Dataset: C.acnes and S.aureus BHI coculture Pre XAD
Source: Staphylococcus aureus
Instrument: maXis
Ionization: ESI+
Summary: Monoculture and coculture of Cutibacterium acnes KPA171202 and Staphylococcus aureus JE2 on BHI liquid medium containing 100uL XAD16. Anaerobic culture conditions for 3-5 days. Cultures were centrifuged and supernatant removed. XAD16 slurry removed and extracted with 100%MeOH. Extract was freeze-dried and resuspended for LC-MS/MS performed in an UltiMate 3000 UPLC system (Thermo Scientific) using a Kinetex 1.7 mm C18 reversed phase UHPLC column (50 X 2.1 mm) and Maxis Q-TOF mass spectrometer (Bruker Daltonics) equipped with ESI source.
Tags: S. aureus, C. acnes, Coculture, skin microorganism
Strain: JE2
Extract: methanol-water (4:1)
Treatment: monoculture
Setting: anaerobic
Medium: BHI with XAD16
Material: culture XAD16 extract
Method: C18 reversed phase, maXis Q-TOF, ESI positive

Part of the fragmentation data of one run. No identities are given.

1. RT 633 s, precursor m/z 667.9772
dominant (over 50%): 117.091, 175.134, 233.176, 282.280, 299.306, 359.031, 389.252, 447.291, 505.333, 537.533

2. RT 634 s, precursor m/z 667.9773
dominant (over 50%): 175.131, 233.174, 282.280, 299.304, 359.028, 389.247, 447.292, 505.330, 563.372 | intermediate (10 to 50%): 537.536

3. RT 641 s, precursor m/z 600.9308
dominant (over 50%): 157.122 | intermediate (10 to 50%): 115.076, 215.168, 233.176, 311.160, 353.228, 371.240, 429.287, 487.328, 488.333

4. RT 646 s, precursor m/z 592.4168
dominant (over 50%): 213.080, 310.309, 327.337 | intermediate (10 to 50%): 157.122, 215.169, 309.331, 311.309, 481.277, 590.414, 590.483

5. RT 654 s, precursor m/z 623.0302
dominant (over 50%): 540.004, 623.030 | intermediate (10 to 50%): 331.954, 393.971, 413.976, 415.970, 455.988, 475.992, 477.987, 558.016

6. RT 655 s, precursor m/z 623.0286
dominant (over 50%): 540.009, 623.033 | intermediate (10 to 50%): 331.954, 393.974, 415.971, 455.987, 476.002, 477.988, 540.999, 558.017

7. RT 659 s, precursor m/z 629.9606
dominant (over 50%): 157.120 | intermediate (10 to 50%): 117.099, 158.126, 215.160, 233.165, 313.195, 371.232, 372.224, 429.282, 545.363

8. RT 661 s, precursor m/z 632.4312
dominant (over 50%): 632.437 | intermediate (10 to 50%): 115.075, 157.123, 158.120, 175.141, 215.155 | minor (up to 10%): 157.155, 174.109, 223.056, 353.120

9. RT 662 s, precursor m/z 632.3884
dominant (over 50%): 157.120, 215.159, 429.278 | intermediate (10 to 50%): 216.167, 295.171, 371.245, 487.316, 488.323, 563.381, 611.365

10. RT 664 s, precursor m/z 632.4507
dominant (over 50%): 157.125 | intermediate (10 to 50%): 155.075, 158.129, 177.133, 215.156, 353.219, 371.239, 429.288, 528.362, 629.560

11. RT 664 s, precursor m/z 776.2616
dominant (over 50%): 223.066, 299.058, 355.065 | intermediate (10 to 50%): 225.051, 300.057, 303.023, 356.073, 357.074, 359.033, 371.104

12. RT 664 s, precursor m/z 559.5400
dominant (over 50%): 115.083, 123.040, 215.999, 222.164, 234.022, 240.082, 271.249, 327.080, 376.071, 557.377

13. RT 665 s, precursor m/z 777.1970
dominant (over 50%): 299.050, 355.083 | intermediate (10 to 50%): 223.079, 225.054, 285.022, 301.043, 356.089, 359.009, 359.028, 371.114

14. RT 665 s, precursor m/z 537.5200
dominant (over 50%): 282.270, 282.294 | intermediate (10 to 50%): 281.315, 282.213, 283.288, 299.270, 299.325, 300.289, 300.333, 497.300

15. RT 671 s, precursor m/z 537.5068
dominant (over 50%): 282.279 | intermediate (10 to 50%): 281.295, 283.275, 299.308 | minor (up to 10%): 122.070, 254.229, 291.124, 393.165, 446.181, 499.268

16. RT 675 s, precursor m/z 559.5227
dominant (over 50%): 559.519 | intermediate (10 to 50%): 557.447 | minor (up to 10%): 125.107, 174.063, 224.007, 263.138, 295.143, 328.260, 396.102, 557.352

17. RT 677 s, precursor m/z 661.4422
dominant (over 50%): 157.125 | intermediate (10 to 50%): 158.122, 195.102, 215.158, 274.208, 353.247, 411.271, 429.295, 469.376, 659.506

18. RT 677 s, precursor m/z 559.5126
dominant (over 50%): 557.451 | intermediate (10 to 50%): 147.132, 156.102, 187.105, 257.090, 292.129, 344.154, 370.344, 488.138, 557.346

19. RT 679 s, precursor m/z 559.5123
dominant (over 50%): 559.514 | intermediate (10 to 50%): 557.440 | minor (up to 10%): 132.101, 188.070, 229.156, 267.092, 291.119, 296.153, 318.065, 413.095

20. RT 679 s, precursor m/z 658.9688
dominant (over 50%): 157.123 | intermediate (10 to 50%): 158.125, 175.134, 197.122, 215.160, 273.205, 274.215, 371.231, 405.224, 657.232

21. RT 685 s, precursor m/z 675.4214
dominant (over 50%): 675.420 | minor (up to 10%): 106.968, 173.152, 177.155, 229.150, 241.051, 348.231, 433.369, 672.447, 673.516

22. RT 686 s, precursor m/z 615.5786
dominant (over 50%): 615.575 | intermediate (10 to 50%): 329.244 | minor (up to 10%): 132.988, 159.111, 242.069, 294.099, 392.205, 463.317, 486.132, 559.533

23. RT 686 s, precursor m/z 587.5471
dominant (over 50%): 587.548 | minor (up to 10%): 130.063, 174.074, 327.145, 585.278

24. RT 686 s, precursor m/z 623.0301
dominant (over 50%): 540.003, 623.033 | intermediate (10 to 50%): 331.952, 393.968, 413.971, 415.968, 455.984, 475.994, 477.988, 558.019

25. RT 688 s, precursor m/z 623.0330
dominant (over 50%): 540.009, 623.032 | intermediate (10 to 50%): 331.950, 393.973, 413.978, 415.973, 455.993, 475.994, 477.989, 558.017

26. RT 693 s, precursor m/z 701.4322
dominant (over 50%): 701.431 | minor (up to 10%): 281.051, 378.167, 450.187, 474.247, 567.213, 589.389, 606.306, 635.282, 655.393

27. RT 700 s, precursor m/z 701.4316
dominant (over 50%): 701.430 | intermediate (10 to 50%): 699.421 | minor (up to 10%): 197.083, 246.061, 385.104, 489.239, 501.433, 699.515

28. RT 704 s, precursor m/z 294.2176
dominant (over 50%): 221.162, 247.147, 249.160 | intermediate (10 to 50%): 125.070, 134.099, 137.072, 191.119, 193.135, 222.171, 294.217

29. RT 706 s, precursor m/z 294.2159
dominant (over 50%): 221.166, 249.158 | intermediate (10 to 50%): 137.069, 191.117, 194.133, 247.146, 251.112, 292.199, 294.215 | minor (up to 10%): 125.069

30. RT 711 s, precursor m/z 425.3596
dominant (over 50%): 425.356 | minor (up to 10%): 95.088, 121.065, 123.041, 294.177, 295.160, 309.178, 339.227, 363.149, 378.240

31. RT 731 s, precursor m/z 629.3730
dominant (over 50%): 629.372 | intermediate (10 to 50%): 585.532 | minor (up to 10%): 125.092, 204.062, 223.074, 239.037, 299.068, 390.036, 461.282, 627.365

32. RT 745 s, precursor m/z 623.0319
dominant (over 50%): 540.004, 623.025 | intermediate (10 to 50%): 289.938, 331.949, 393.974, 455.987, 475.989, 477.993, 558.018, 621.416

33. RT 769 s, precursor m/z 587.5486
dominant (over 50%): 587.545 | minor (up to 10%): 167.073, 207.093, 247.146, 401.220, 453.168, 474.311, 556.233, 585.316

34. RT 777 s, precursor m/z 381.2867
dominant (over 50%): 336.231, 381.287 | intermediate (10 to 50%): 180.102, 225.161, 234.114, 236.121, 263.138, 279.173, 291.171, 337.228

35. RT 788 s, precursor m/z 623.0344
dominant (over 50%): 540.007, 623.032 | intermediate (10 to 50%): 393.971, 413.976, 415.973, 455.987, 475.996, 477.990, 541.008, 558.016

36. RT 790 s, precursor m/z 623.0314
dominant (over 50%): 540.006, 623.032 | intermediate (10 to 50%): 393.970, 413.978, 415.972, 455.989, 475.994, 477.990, 558.017 | minor (up to 10%): 331.955

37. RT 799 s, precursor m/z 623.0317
dominant (over 50%): 540.008, 623.033 | intermediate (10 to 50%): 331.955, 393.971, 413.978, 415.973, 455.988, 475.994, 477.991, 558.018

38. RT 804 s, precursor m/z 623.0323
dominant (over 50%): 540.007, 623.032 | intermediate (10 to 50%): 393.971, 413.977, 415.970, 455.988, 475.994, 477.989, 541.010, 558.017

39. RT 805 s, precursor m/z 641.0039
dominant (over 50%): 602.021, 622.027 | intermediate (10 to 50%): 186.123, 218.104, 229.154, 313.158, 437.066, 539.986, 603.030, 641.002

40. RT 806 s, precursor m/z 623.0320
dominant (over 50%): 540.006, 623.031 | intermediate (10 to 50%): 331.953, 393.971, 413.978, 415.974, 455.988, 475.994, 477.989, 558.016

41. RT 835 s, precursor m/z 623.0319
dominant (over 50%): 540.006, 623.032 | intermediate (10 to 50%): 393.971, 413.978, 415.973, 455.988, 475.993, 477.990, 541.011, 558.017

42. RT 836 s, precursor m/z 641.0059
dominant (over 50%): 602.026 | intermediate (10 to 50%): 203.103, 291.132, 352.091, 603.027, 622.037

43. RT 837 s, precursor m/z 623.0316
dominant (over 50%): 540.005, 623.031 | intermediate (10 to 50%): 393.970, 413.976, 415.972, 455.986, 475.992, 477.988, 541.007, 558.015
